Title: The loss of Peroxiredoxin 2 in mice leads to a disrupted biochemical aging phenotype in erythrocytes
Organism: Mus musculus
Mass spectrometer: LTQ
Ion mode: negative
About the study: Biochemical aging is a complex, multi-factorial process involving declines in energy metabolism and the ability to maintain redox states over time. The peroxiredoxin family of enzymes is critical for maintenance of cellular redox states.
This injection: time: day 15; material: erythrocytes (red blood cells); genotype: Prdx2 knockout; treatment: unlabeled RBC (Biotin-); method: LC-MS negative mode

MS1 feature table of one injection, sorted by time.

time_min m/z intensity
0.07 222.8 2.6e3
0.16 316.4 1.7e3
0.18 295.0 1.6e3
0.25 244.9 1.6e3
0.26 223.1 1.5e3
0.29 244.6 1.9e3
0.31 372.9 1.5e3
0.35 222.2 1.4e3
0.37 222.9 2.3e3
0.37 245.1 1.4e3
0.41 373.1 1.6e3
0.46 120.3 2.7e3
0.47 195.0 4.6e3
0.54 287.0 2.6e3
0.54 572.9 1.7e3
0.54 325.1 1.5e3
0.54 552.9 1.4e3
0.54 796.5 4.2e3
0.54 805.2 2.9e3
0.54 342.9 2.3e3
0.54 324.7 1.6e3
0.54 574.7 1.3e3
0.55 604.8 3.6e3
0.55 380.1 2.4e3
0.56 169.1 9.0e3
0.57 450.8 1.1e4
0.57 285.0 4.8e3
0.57 456.8 3.4e3
0.57 432.8 2.6e3
0.57 309.0 2.6e3
0.57 483.0 2.1e3
0.57 120.2 1.8e3
0.57 156.1 1.4e3
0.57 173.1 1.1e4
0.57 522.0 5.2e3
0.57 422.1 3.7e3
0.57 201.0 3.6e3
0.57 376.9 3.1e3
0.57 154.1 2.7e3
0.57 371.0 2.3e3
0.57 579.1 2.2e3
0.57 353.0 1.7e3
0.57 222.3 1.5e3
0.58 275.1 3.4e3
0.59 338.1 9.9e3
0.59 380.6 4.3e3
0.59 436.8 3.7e3
0.59 619.7 2.1e3
0.59 384.0 1.9e3
0.59 451.8 1.0e4
0.59 549.2 4.4e3
0.59 284.4 4.0e3
0.59 392.2 3.8e3
0.59 247.1 2.5e3
0.59 534.6 2.0e3
0.59 271.1 1.9e3
0.59 478.5 1.9e3
0.59 656.4 1.7e3
0.59 303.2 1.5e3
0.59 631.8 1.5e3
0.59 443.1 1.3e3
0.59 456.2 1.3e3
0.60 176.6 1.4e4
0.60 103.2 1.3e4
0.60 582.6 9.1e3
0.60 454.8 8.5e3
0.60 552.6 8.5e3
0.60 402.3 6.9e3
0.60 549.8 6.2e3
0.60 404.4 5.6e3
0.60 294.8 5.5e3
0.60 500.5 4.7e3
0.60 679.8 4.0e3
0.60 647.7 4.0e3
0.60 558.6 3.6e3
0.60 114.2 3.5e3
0.60 210.2 3.4e3
0.60 431.9 3.2e3
0.60 451.2 3.2e3
0.60 647.0 2.8e3
0.60 349.1 2.7e3
0.60 588.5 2.4e3
0.60 659.7 1.6e3
0.60 242.4 1.5e3
0.60 554.9 1.4e3
0.60 594.1 1.4e3
0.60 274.2 1.4e3
0.60 356.1 1.4e3
0.60 643.8 1.3e3
0.61 488.0 1.3e4
0.61 684.5 7.0e3
0.61 392.8 5.3e3
0.61 334.0 5.2e3
0.61 562.6 4.9e3
0.61 585.7 4.6e3
0.61 490.6 4.5e3
0.61 424.7 3.9e3
0.61 650.5 3.8e3
0.61 372.8 3.3e3
0.61 680.6 3.0e3
0.61 660.6 2.7e3
0.61 438.6 2.7e3
0.61 800.2 2.5e3
0.61 454.1 2.3e3
0.61 637.1 1.9e3
0.61 420.8 1.7e3
0.61 778.5 1.5e3
0.62 252.6 1.4e4
0.62 701.4 9.0e3
0.62 402.9 6.3e3
0.62 386.4 5.6e3
0.62 748.7 1.3e3
0.62 282.2 8.2e3
0.62 243.2 8.1e3
0.62 760.5 5.0e3
0.62 539.8 3.3e3
0.62 178.2 2.6e3
0.62 439.6 2.4e3
0.62 523.1 2.0e3
0.62 270.2 1.9e3
0.62 280.3 1.6e3
0.62 773.3 1.4e3
0.63 347.2 1.5e4
0.63 662.7 7.1e3
0.63 758.1 5.6e3
0.63 238.0 5.2e3
0.63 782.7 3.7e3
0.63 662.0 3.3e3
0.63 905.7 2.6e3
0.63 336.0 2.6e3
0.63 795.2 2.4e3
0.63 476.0 2.3e3
0.63 405.2 1.5e3
0.63 851.8 1.5e3
0.63 969.1 1.4e3
0.64 209.0 1.0e4
0.64 341.8 9.8e3
0.64 159.1 9.5e3
0.64 364.9 8.4e3
0.64 606.2 7.7e3
0.64 229.2 5.9e3
0.64 218.1 5.7e3
0.64 519.0 4.9e3
0.64 174.1 4.9e3
0.64 232.1 3.1e3
0.64 401.1 2.9e3
0.64 439.0 2.9e3
0.64 580.9 2.3e3
0.64 846.0 1.9e3
0.64 311.0 1.7e3
0.64 345.2 1.6e3
0.64 267.1 1.4e4
0.64 327.9 1.4e4
0.64 355.2 1.0e4
0.64 442.1 7.2e3
0.64 489.1 6.1e3
0.64 425.9 5.4e3
0.64 254.1 5.0e3
0.64 176.1 4.8e3
0.64 299.2 3.7e3
0.64 411.1 3.1e3
0.64 333.1 2.8e3
0.64 335.0 2.7e3
0.64 325.1 2.5e3
0.64 235.0 2.3e3
0.64 627.1 1.8e3
0.64 715.2 1.6e3
0.65 513.3 1.3e4
0.65 148.1 8.3e3
0.65 519.6 8.3e3
0.65 326.9 6.1e3
0.65 437.1 6.0e3
0.65 381.0 4.0e3
0.65 272.2 3.4e3
0.65 493.3 2.5e3
0.65 225.9 2.5e3
0.65 250.3 2.2e3
0.65 446.1 2.0e3
0.65 375.4 2.0e3
0.65 337.2 2.0e3
0.65 295.9 2.0e3
0.65 242.0 1.6e3
0.65 298.4 1.3e3
0.66 356.4 1.0e4
0.66 341.0 9.1e3
0.66 514.3 8.9e3
0.66 199.9 8.6e3
0.66 301.5 7.4e3
0.66 430.9 2.1e3
0.67 198.9 1.3e4
0.67 181.2 8.3e3
0.67 210.9 1.2e4
0.67 217.0 1.2e4
0.68 682.5 1.4e4
0.68 562.5 1.4e4
0.68 785.5 1.4e4
0.68 455.6 1.4e4
0.68 722.9 1.4e4
0.68 621.7 1.4e4
0.68 815.0 1.3e4
0.68 519.2 1.3e4
0.68 236.9 1.2e4
0.68 834.1 1.1e4
0.68 759.8 1.1e4
0.68 131.2 1.1e4
0.68 108.1 1.0e4
0.68 762.2 1.0e4
0.68 400.8 1.0e4
0.68 422.7 1.0e4
0.68 376.3 8.8e3
0.69 256.8 1.5e4
0.69 598.9 1.5e4
0.69 250.9 1.4e4
0.69 490.6 1.3e4
0.69 530.6 1.2e4
0.69 646.4 1.2e4
0.69 541.9 1.1e4
0.69 856.8 1.1e4
0.69 104.2 1.0e4
0.69 970.6 9.5e3
0.69 358.9 8.2e3
0.69 926.2 1.4e4
0.69 288.9 1.4e4
0.69 689.0 1.4e4
0.69 746.5 1.4e4
0.69 676.7 1.4e4
0.69 483.5 1.3e4
0.69 323.0 1.3e4
0.69 622.7 1.3e4
0.69 662.4 1.3e4
0.69 147.1 1.3e4
0.69 862.0 1.3e4
0.69 312.8 1.2e4
0.69 500.8 1.2e4
0.69 702.3 1.2e4
0.69 701.3 1.2e4
0.69 739.3 1.2e4
0.69 731.6 1.2e4
0.69 537.5 1.2e4
0.69 838.3 1.2e4
0.69 118.3 1.1e4
0.69 632.6 1.1e4
0.69 413.8 1.1e4
0.69 741.0 1.1e4
0.69 489.9 1.0e4
0.69 423.9 1.0e4
0.69 175.0 9.6e3
0.69 291.1 9.3e3
0.69 733.3 8.8e3
0.69 408.7 8.4e3
0.69 390.7 7.7e3
0.70 553.1 1.4e4
0.70 660.6 1.4e4
0.70 512.5 1.4e4
0.70 749.8 1.4e4
0.70 774.2 1.4e4
0.70 820.8 1.3e4
0.70 786.2 1.3e4
0.70 896.8 1.3e4
0.70 776.4 1.3e4
0.70 695.7 1.2e4
0.70 431.8 1.2e4
0.70 513.7 1.2e4
0.70 515.8 1.2e4
0.70 601.2 1.2e4
0.70 761.2 1.2e4
0.70 478.6 1.1e4
0.70 919.3 1.1e4
0.70 791.5 1.1e4
0.70 856.0 1.1e4
0.70 681.3 9.8e3
0.70 639.0 9.8e3
0.70 762.8 9.0e3
0.71 918.6 1.5e4
0.71 585.7 1.5e4
0.71 768.9 1.5e4
0.71 894.6 1.4e4
0.71 592.8 1.4e4
0.71 254.1 1.4e4
0.71 680.2 1.4e4
0.71 837.2 1.3e4
0.71 699.2 1.3e4
0.71 729.6 1.3e4
0.71 327.6 1.2e4
0.71 434.0 1.2e4
0.71 867.6 1.1e4
0.71 771.3 1.1e4
0.71 811.5 1.1e4
0.71 674.3 1.0e4
0.71 542.6 1.0e4
0.71 898.4 9.8e3
0.71 828.6 9.6e3
0.71 832.6 9.2e3
0.71 853.1 9.0e3
0.71 839.8 8.7e3
0.71 814.7 8.6e3
0.71 957.3 7.4e3
0.71 624.1 1.5e4
0.71 819.6 1.4e4
0.71 692.8 1.4e4
0.71 835.9 1.4e4
0.71 696.3 1.3e4
0.71 608.5 1.3e4
0.71 720.6 1.3e4
0.71 679.7 1.3e4
0.71 917.6 1.2e4
0.71 737.4 1.2e4
0.71 497.9 1.2e4
0.71 166.2 1.2e4
0.71 563.0 1.1e4
0.71 177.0 1.1e4
0.71 863.1 1.0e4
0.71 849.8 9.9e3
0.71 715.5 9.7e3
0.72 767.0 1.5e4
0.72 561.7 1.4e4
0.72 738.1 1.4e4
0.72 778.6 1.3e4
0.72 430.7 1.3e4
0.72 298.9 1.3e4
0.72 875.9 1.2e4
0.72 583.6 1.2e4
0.72 857.9 1.2e4
0.72 721.5 1.2e4
0.72 615.1 1.1e4
0.72 497.0 1.0e4
0.72 475.7 1.0e4
0.72 833.9 9.8e3
0.72 747.7 9.5e3
0.72 903.6 9.0e3
0.72 854.2 8.9e3
0.72 546.3 8.6e3
0.72 221.1 6.3e3
0.73 790.8 1.5e4
0.73 523.0 1.4e4
0.73 512.8 1.3e4
0.73 698.1 1.1e4
0.73 644.2 9.8e3
0.73 933.4 9.8e3
0.73 474.9 9.3e3
0.73 178.2 9.2e3
0.74 429.0 1.3e4
0.74 509.9 9.6e3
0.74 534.1 5.1e3
0.75 356.9 9.0e3
0.75 330.2 6.4e3
0.75 482.9 5.7e3
0.76 152.9 1.5e4
0.76 249.2 1.1e4
0.76 321.2 8.1e3
0.76 381.9 6.9e3
0.76 439.0 5.6e3
0.76 341.1 5.5e3
0.76 435.9 4.0e3
0.76 235.0 3.2e3
0.76 217.0 3.0e3
0.76 340.0 2.7e3
0.76 419.9 2.1e3
0.76 273.0 1.0e4
0.76 479.8 8.8e3
0.76 220.1 8.2e3
0.76 214.2 6.9e3
0.76 338.1 4.8e3
0.76 341.9 4.6e3
0.76 519.9 4.5e3
0.76 141.2 4.4e3
0.76 336.0 3.9e3
0.76 654.0 3.2e3
0.76 517.9 3.1e3
0.76 363.7 2.7e3
0.77 384.1 7.7e3
0.77 416.5 6.8e3
0.77 393.1 6.4e3
0.77 400.9 6.4e3
0.77 353.3 5.5e3
0.77 377.1 4.2e3
0.77 120.3 3.9e3
0.77 282.4 3.5e3
0.77 316.8 3.5e3
0.77 176.0 3.3e3
0.77 611.2 2.6e3
0.77 194.2 2.0e3
0.77 503.2 2.0e3
0.77 476.6 2.0e3
0.77 507.1 1.6e3
0.78 368.1 5.5e3
0.78 480.2 4.9e3
0.78 360.2 4.3e3
0.78 191.9 4.1e3
0.78 391.2 3.1e3
0.78 447.0 2.5e3
0.78 204.1 2.2e3
0.78 548.8 2.0e3
0.79 114.2 1.1e4
0.79 193.0 1.9e3
0.79 140.2 4.3e3
0.79 182.0 2.7e3
0.79 383.2 2.5e3
0.79 191.1 2.2e3
0.79 320.7 1.9e3
